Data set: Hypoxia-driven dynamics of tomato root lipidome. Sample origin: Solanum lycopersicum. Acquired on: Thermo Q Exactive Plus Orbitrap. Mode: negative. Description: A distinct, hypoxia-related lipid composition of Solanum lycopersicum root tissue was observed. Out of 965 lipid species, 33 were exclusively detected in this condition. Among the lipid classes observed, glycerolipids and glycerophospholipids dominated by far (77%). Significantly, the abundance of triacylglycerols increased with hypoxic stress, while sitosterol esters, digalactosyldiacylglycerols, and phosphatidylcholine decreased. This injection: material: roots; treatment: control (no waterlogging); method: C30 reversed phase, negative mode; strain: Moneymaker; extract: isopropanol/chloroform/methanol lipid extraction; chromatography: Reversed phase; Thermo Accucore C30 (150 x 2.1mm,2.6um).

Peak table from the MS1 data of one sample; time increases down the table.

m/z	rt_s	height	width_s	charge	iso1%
112.9461	1396	1.4e5	4	-	-
112.9799	1397	1.8e5	9	-	-
726.6620	1397	1.3e5	6	1	45
121.0281	1398	1.7e5	41	-	-
852.6476	1398	1.4e5	11	1	58
103.0386	1398	1.4e5	31	-	-
127.0386	1398	5.5e4	6	-	-
112.9451	1399	1.9e5	5	-	-
158.9897	1399	1.0e5	6	-	-
160.8915	1399	6.3e4	6	-	-
117.9176	1400	1.7e5	7	-	-
599.5409	1400	7.4e4	14	-	-
134.9204	1400	6.2e4	8	-	-
134.8934	1403	2.5e5	15	-	-
113.0221	1403	1.2e5	7	-	-
738.6620	1403	1.0e5	8	1	58
334.8545	1403	6.1e4	14	-	-
156.9799	1403	3.5e5	16	1	5
663.5724	1403	3.0e5	10	1	49
189.9203	1403	2.8e5	29	-	-
142.9278	1403	2.5e5	15	-	-
220.8769	1403	2.5e5	13	-	-
219.8781	1403	2.3e5	15	-	-
114.9327	1403	1.8e5	28	-	-
160.9173	1403	1.6e5	16	-	-
213.9101	1403	1.5e5	11	-	-
221.8783	1403	1.3e5	13	-	-
806.6491	1403	8.1e4	6	1	59
188.8871	1403	6.7e4	12	-	-
299.9190	1403	6.4e4	13	-	-
192.8895	1403	5.5e4	12	-	-
248.9602	1404	3.0e5	7	-	-
118.9228	1404	2.3e5	11	-	-
258.9007	1404	2.2e5	11	-	-
112.9802	1404	2.0e5	14	-	-
112.9808	1404	1.9e5	9	-	-
271.0160	1404	1.7e5	10	-	-
101.9323	1404	1.6e5	13	-	-
197.9624	1404	1.4e5	9	-	-
218.8774	1404	1.4e5	12	-	-
224.8798	1404	1.4e5	13	-	-
162.8923	1404	1.2e5	15	-	-
131.9143	1404	1.2e5	28	-	-
916.7010	1404	1.1e5	9	-	-
294.9502	1404	9.6e4	7	-	-
200.8581	1404	8.2e4	11	-	-
210.9158	1404	8.2e4	11	-	-
136.8904	1404	7.9e4	27	-	-
159.8928	1404	7.9e4	14	-	-
118.9351	1404	5.5e4	27	-	-
222.8777	1404	3.4e5	14	-	-
113.9248	1404	2.7e5	13	-	-
133.9223	1404	2.3e5	14	1	13
216.8790	1404	2.1e5	14	-	-
130.9277	1404	1.1e5	15	-	-
184.8889	1404	6.4e4	14	-	-
190.8875	1405	1.0e5	15	-	-
160.8916	1405	8.8e4	10	-	-
336.8556	1405	7.9e4	13	1	22
156.8937	1405	7.8e4	14	-	-
187.8880	1405	6.8e4	15	-	-
100.9245	1406	1.6e5	27	1	8
145.9300	1406	1.1e5	28	-	-
290.8656	1406	7.4e4	17	-	-
917.7048	1406	6.4e4	8	-	-
134.9205	1406	6.2e4	8	-	-
231.9313	1409	2.2e5	30	-	-
210.8483	1409	6.0e4	23	-	-
206.8501	1410	6.9e4	15	-	-
146.9222	1411	1.3e5	15	-	-
212.8490	1412	8.7e4	21	-	-
209.8492	1412	6.3e4	13	-	-
113.0231	1413	2.4e5	14	-	-
134.8934	1413	2.2e5	6	-	-
112.9800	1413	1.9e5	9	-	-
112.9447	1414	1.7e5	3	-	-
112.9874	1414	1.7e5	33	-	-
146.9222	1414	1.1e5	5	1	8
116.9196	1415	4.1e5	3	-	-
117.9349	1415	3.1e5	6	-	-
112.9458	1415	1.4e5	7	-	-
113.0238	1415	1.2e5	3	-	-
872.6702	1416	2.4e5	7	-	-
103.0386	1416	1.1e5	5	-	-
768.6724	1416	5.5e4	6	1	41
726.6619	1419	5.8e4	7	1	51
127.0386	1419	5.5e4	8	-	-
117.9349	1420	4.0e5	7	-	-
113.9248	1420	2.4e5	5	-	-
112.9804	1420	1.8e5	17	-	-
197.9624	1420	1.1e5	8	-	-
160.9781	1420	7.2e4	29	-	-
156.9799	1421	3.2e5	13	-	-
134.8934	1421	2.6e5	5	-	-
248.9602	1421	2.5e5	8	1	7
271.0160	1421	1.8e5	9	-	-
112.9448	1421	1.4e5	12	-	-
433.3686	1421	1.4e5	28	-	-
130.9277	1421	8.9e4	10	-	-
294.9501	1422	7.9e4	8	1	9
158.9897	1422	7.6e4	5	-	-
113.0228	1423	1.9e5	8	-	-
103.0386	1423	1.3e5	4	-	-
117.9350	1423	3.4e5	6	-	-
997.7478	1424	6.9e4	6	1	74
852.6390	1424	6.4e4	6	1	57
845.6510	1424	5.9e4	7	1	68
158.9898	1425	7.4e4	8	-	-
738.6619	1426	2.1e5	9	1	55
871.6668	1429	4.7e5	8	1	59
116.9272	1429	4.0e5	3	-	-
158.9771	1429	7.0e4	2	-	-
146.9223	1432	1.5e5	18	-	-
112.9441	1432	6.3e4	3	-	-
112.9800	1434	1.5e5	12	-	-
113.0239	1434	8.1e4	6	-	-
112.9451	1434	1.4e5	6	-	-
828.6490	1436	2.9e5	8	1	50
158.9898	1437	9.7e4	8	-	-
113.9248	1438	2.3e5	7	-	-
113.0229	1438	2.3e5	10	-	-
112.9801	1439	1.9e5	12	-	-
160.8914	1439	6.3e4	3	-	-
943.7201	1440	1.0e5	9	1	39
227.9814	1440	8.9e4	20	-	-
257.9084	1440	6.8e4	14	-	-
145.9300	1441	1.1e5	26	-	-
142.9278	1441	2.4e5	10	-	-
197.9624	1441	2.1e5	20	-	-
942.7167	1441	1.9e5	9	-	-
188.8870	1441	7.3e4	19	-	-
145.9256	1441	5.5e4	19	-	-
271.0160	1442	3.2e5	20	-	-
228.9053	1442	1.7e5	40	-	-
180.9722	1442	1.2e5	24	-	-
162.8923	1442	1.0e5	22	-	-
160.8915	1442	8.4e4	16	-	-
288.8648	1442	7.2e4	20	-	-
342.8550	1442	7.2e4	18	-	-
330.8568	1442	6.7e4	20	-	-
130.9277	1443	1.2e5	21	-	-
290.8656	1443	1.2e5	17	-	-
280.8982	1443	1.2e5	16	1	14
287.8660	1443	7.1e4	19	-	-
214.9087	1443	6.7e4	21	-	-
222.8777	1444	3.7e5	22	-	-
133.9223	1444	2.6e5	22	1	11
216.8790	1444	2.2e5	24	-	-
114.9327	1444	2.1e5	20	-	-
100.9245	1444	1.7e5	22	-	-
103.0386	1444	1.3e5	53	-	-
118.9255	1444	1.2e5	17	-	-
118.9351	1444	8.2e4	19	-	-
118.9228	1445	3.1e5	12	-	-
219.8781	1445	2.4e5	22	-	-
160.9727	1445	2.2e5	26	-	-
213.9101	1445	2.2e5	19	-	-
112.9454	1445	2.0e5	17	-	-
224.8798	1445	1.5e5	22	-	-
131.9143	1445	1.3e5	24	1	17
284.8670	1445	7.5e4	19	-	-
134.9205	1445	6.9e4	11	-	-
117.9272	1445	4.8e5	22	1	8
113.9248	1445	3.1e5	9	-	-
142.9278	1445	2.9e5	11	-	-
220.8769	1445	2.9e5	22	-	-
160.9173	1445	2.3e5	24	-	-
117.9177	1445	1.8e5	12	-	-
218.8774	1445	1.3e5	22	-	-
210.9158	1445	1.3e5	20	-	-
190.8875	1445	1.1e5	22	-	-
159.8928	1445	8.7e4	22	-	-
184.8889	1445	8.5e4	21	-	-
187.8879	1445	8.2e4	22	-	-
100.9447	1445	7.1e4	15	-	-
319.8726	1445	7.0e4	13	-	-
236.9298	1445	5.9e4	22	-	-
127.0387	1445	5.9e4	15	-	-
164.8943	1445	5.8e4	20	-	-
251.8851	1445	5.6e4	18	-	-
112.9805	1446	1.9e5	21	-	-
113.0237	1449	1.9e5	10	-	-
200.8581	1449	1.2e5	20	-	-
927.7295	1449	9.9e4	8	1	63
134.9205	1449	6.5e4	12	-	-
156.9799	1452	3.8e5	25	1	4
113.9248	1452	2.8e5	6	-	-
189.9203	1452	2.6e5	26	-	-
112.9804	1452	2.6e5	11	-	-
145.0494	1452	2.6e5	148	-	-
101.9323	1452	1.7e5	21	-	-
117.9177	1452	1.7e5	10	-	-
221.8783	1452	1.5e5	22	-	-
136.8904	1452	1.2e5	22	-	-
156.8938	1452	7.8e4	22	-	-
317.0057	1452	7.3e4	20	-	-
146.9265	1452	6.6e4	19	-	-
149.9357	1452	4.2e5	208	-	-
258.9007	1452	3.4e5	21	-	-
113.0227	1452	2.6e5	7	-	-
294.9502	1452	1.6e5	21	-	-
114.9884	1452	1.6e5	28	-	-
261.9141	1452	1.3e5	32	-	-
336.8555	1452	1.3e5	20	-	-
259.9006	1452	8.3e4	19	-	-
333.8559	1452	7.8e4	19	-	-
127.0386	1452	6.5e4	5	-	-
335.8560	1452	6.4e4	19	-	-
196.9210	1452	6.2e4	224	-	-
299.9190	1452	6.0e4	25	-	-
334.8546	1453	9.4e4	18	-	-
134.8934	1454	3.4e5	16	-	-
112.9804	1454	2.2e5	12	-	-
722.6669	1454	6.2e4	6	1	43
209.8492	1454	6.8e4	11	-	-
212.8490	1455	8.8e4	20	-	-
210.8482	1455	6.4e4	21	-	-
117.9350	1456	2.8e5	8	-	-
683.5984	1457	6.1e4	7	1	50
112.9462	1458	1.6e5	6	-	-
112.9805	1458	1.5e5	10	-	-
752.6774	1459	1.2e5	6	1	53
113.0218	1462	7.4e4	4	-	-
113.9874	1465	4.4e5	5	-	-
113.0229	1465	1.9e5	4	-	-
721.4632	1465	5.6e4	6	2	95
116.9196	1466	2.4e5	2	-	-
859.6665	1466	2.2e5	7	1	63
146.9223	1466	1.5e5	20	-	-
127.0386	1466	6.2e4	14	-	-
113.0226	1468	2.3e5	8	-	-
112.9803	1470	1.6e5	13	-	-
740.6775	1472	8.1e4	7	1	52
338.8574	1472	6.2e4	21	-	-
639.5723	1472	6.0e4	10	1	54
117.9349	1474	4.9e5	12	-	-
117.9272	1474	4.4e5	35	-	-
142.9277	1474	2.5e5	30	-	-
114.9326	1474	2.2e5	20	-	-
112.9802	1474	2.2e5	18	-	-
112.9457	1474	2.1e5	14	-	-
158.9897	1474	1.1e5	20	-	-
134.9204	1474	7.6e4	11	-	-
118.9351	1474	6.8e4	34	-	-
299.9189	1474	6.5e4	33	-	-
100.9446	1474	6.3e4	16	-	-
101.9322	1476	1.8e5	33	-	-
194.9291	1476	6.5e4	60	-	-
214.9086	1476	6.2e4	33	-	-
127.0384	1476	5.8e4	3	-	-
113.0231	1480	2.5e5	6	-	-
147.9200	1480	9.4e4	93	-	-
208.8480	1480	6.9e4	24	-	-
842.6640	1480	5.9e4	6	1	56
148.9176	1480	8.1e4	187	-	-
116.9196	1483	4.5e5	3	-	-
627.5718	1484	3.9e5	8	1	48
112.9446	1484	1.9e5	5	-	-
158.9897	1484	1.0e5	18	-	-
113.0231	1485	2.2e5	5	-	-
189.9202	1486	2.3e5	38	-	-
112.9803	1486	2.1e5	21	-	-
112.9807	1486	2.1e5	5	-	-
336.8554	1486	1.5e5	22	-	-
236.9298	1486	6.7e4	33	-	-
118.9227	1487	2.8e5	23	-	-
159.9777	1487	2.4e5	38	-	-
227.9813	1487	9.9e4	30	-	-
160.8915	1487	7.6e4	26	-	-
113.9248	1488	2.7e5	21	-	-
844.7399	1488	6.8e4	5	-	-
156.9799	1489	3.9e5	38	-	-
133.9222	1489	2.3e5	36	1	12
160.9726	1489	2.2e5	37	-	-
113.0223	1489	2.0e5	3	-	-
100.9244	1489	1.7e5	33	-	-
130.9276	1489	1.2e5	34	-	-
236.0825	1489	8.5e4	252	-	-
160.9781	1489	8.3e4	37	-	-
174.9551	1490	2.6e5	321	-	-
433.3684	1490	1.9e5	19	1	36
261.9140	1490	1.3e5	34	-	-
147.9200	1490	9.0e4	115	-	-
134.9204	1490	6.8e4	20	-	-
885.6822	1492	3.5e5	5	1	57
873.6823	1492	9.8e4	8	1	57
197.9623	1496	2.7e5	15	-	-
210.9157	1496	1.2e5	32	-	-
128.9582	1496	1.1e5	253	-	-
271.0159	1497	4.0e5	17	1	8
294.9501	1497	2.5e5	14	1	11
112.9804	1497	1.9e5	12	-	-
228.9052	1497	1.7e5	34	-	-
138.0184	1497	1.6e5	187	-	-
280.8981	1497	1.4e5	5	-	-
180.9721	1497	1.1e5	33	-	-
317.0055	1497	1.0e5	6	-	-
288.8647	1497	8.2e4	30	-	-
284.8669	1497	6.1e4	8	-	-
319.8726	1497	6.0e4	6	-	-
258.9006	1498	4.5e5	6	-	-
213.9100	1498	2.5e5	6	-	-
113.9248	1498	2.5e5	7	-	-
112.9803	1498	2.4e5	12	-	-
112.9451	1498	2.1e5	7	-	-
142.9277	1498	2.0e5	4	-	-
200.8581	1498	1.8e5	6	-	-
334.8546	1498	1.3e5	6	-	-
290.8655	1498	1.2e5	31	-	-
145.9300	1498	1.0e5	36	-	-
333.8558	1498	9.4e4	8	-	-
259.9004	1498	9.3e4	6	-	-
330.8568	1498	9.2e4	8	-	-
335.8557	1498	7.5e4	7	-	-
287.8659	1498	7.2e4	21	-	-
338.8574	1498	7.1e4	6	-	-
332.8549	1498	6.8e4	6	-	-
754.6925	1498	6.5e4	5	1	48
112.9972	1498	5.7e4	9	-	-
228.9937	1499	8.9e4	992	-	-
113.0226	1500	2.1e5	6	-	-
127.0386	1501	6.3e4	18	-	-
112.9808	1502	1.7e5	5	-	-
112.9465	1502	1.0e5	4	-	-
868.6797	1503	6.9e4	6	1	50
722.4709	1503	8.2e4	4	2	84
113.0228	1506	2.0e5	8	-	-
313.0784	1506	7.8e4	5	1	29
165.0398	1506	6.3e4	4	-	-
112.9458	1507	1.8e5	3	-	-
239.0593	1507	1.1e5	5	-	-
127.0386	1507	5.7e4	6	-	-
119.1064	1507	6.3e4	113	-	-
899.6980	1511	1.7e5	7	1	59
235.0846	1511	9.0e4	278	-	-
250.1447	1511	7.4e4	481	1	18
222.8776	1512	4.8e5	8	-	-
220.8769	1512	3.1e5	8	-	-
219.8780	1512	2.8e5	9	-	-
216.8790	1512	2.7e5	8	-	-
224.8797	1512	2.0e5	8	-	-
218.8773	1512	1.8e5	8	-	-
221.8782	1512	1.7e5	8	-	-
190.8874	1512	1.4e5	9	-	-
162.8923	1512	1.2e5	8	-	-
184.8888	1512	1.0e5	8	1	13
188.8869	1512	9.3e4	10	-	-
187.8879	1512	8.8e4	9	-	-
160.8915	1512	8.1e4	28	-	-
159.8927	1512	8.1e4	28	-	-
342.8549	1512	7.6e4	10	-	-
146.9647	1512	6.1e4	9	-	-
197.9623	1514	1.9e5	12	-	-
146.9222	1514	1.4e5	49	-	-
112.9800	1515	1.9e5	12	-	-
887.6978	1517	3.9e5	7	1	57
146.9222	1518	1.2e5	4	-	-
856.6795	1518	7.7e4	5	1	50
731.6343	1518	1.2e5	6	1	45
117.9349	1519	3.7e5	16	-	-
134.8936	1519	3.6e5	4	-	-
639.5722	1519	1.5e5	5	1	41
112.9803	1520	2.2e5	18	-	-
755.5807	1520	9.3e4	7	1	43
127.0386	1520	5.9e4	20	-	-
117.9349	1521	3.8e5	2	-	-
112.9449	1521	2.1e5	8	-	-
116.9196	1522	4.6e5	3	-	-
667.6033	1522	2.3e5	7	1	51
112.9804	1523	2.0e5	19	-	-
134.9204	1523	6.7e4	11	-	-
117.9349	1523	4.7e5	4	-	-
113.0224	1523	2.3e5	5	-	-
336.8554	1523	1.6e5	25	-	-
299.9189	1523	8.5e4	27	-	-
334.8545	1524	1.0e5	17	-	-
333.8557	1524	1.0e5	17	-	-
134.8936	1526	3.6e5	7	-	-
118.9228	1528	2.1e5	18	-	-
288.8648	1528	9.8e4	25	-	-
330.8568	1528	8.6e4	17	-	-
214.9086	1528	5.5e4	24	-	-
271.0159	1529	4.3e5	12	1	7
117.9349	1529	4.1e5	7	-	-
258.9006	1529	3.7e5	24	-	-
213.9101	1529	2.2e5	17	1	11
294.9501	1529	1.7e5	10	1	8
210.9157	1529	1.2e5	25	-	-
335.8558	1529	7.5e4	24	-	-
280.8981	1530	1.3e5	9	1	15
158.9897	1530	1.1e5	30	-	-
287.8659	1530	8.0e4	27	-	-
239.0593	1530	7.0e4	5	-	-
100.9446	1530	6.2e4	26	-	-
319.8726	1530	5.5e4	9	-	-
117.9176	1531	1.4e5	25	-	-
200.8580	1531	1.3e5	24	-	-
259.9005	1531	8.3e4	17	-	-
317.0056	1531	8.1e4	16	-	-
338.8575	1531	7.5e4	16	-	-
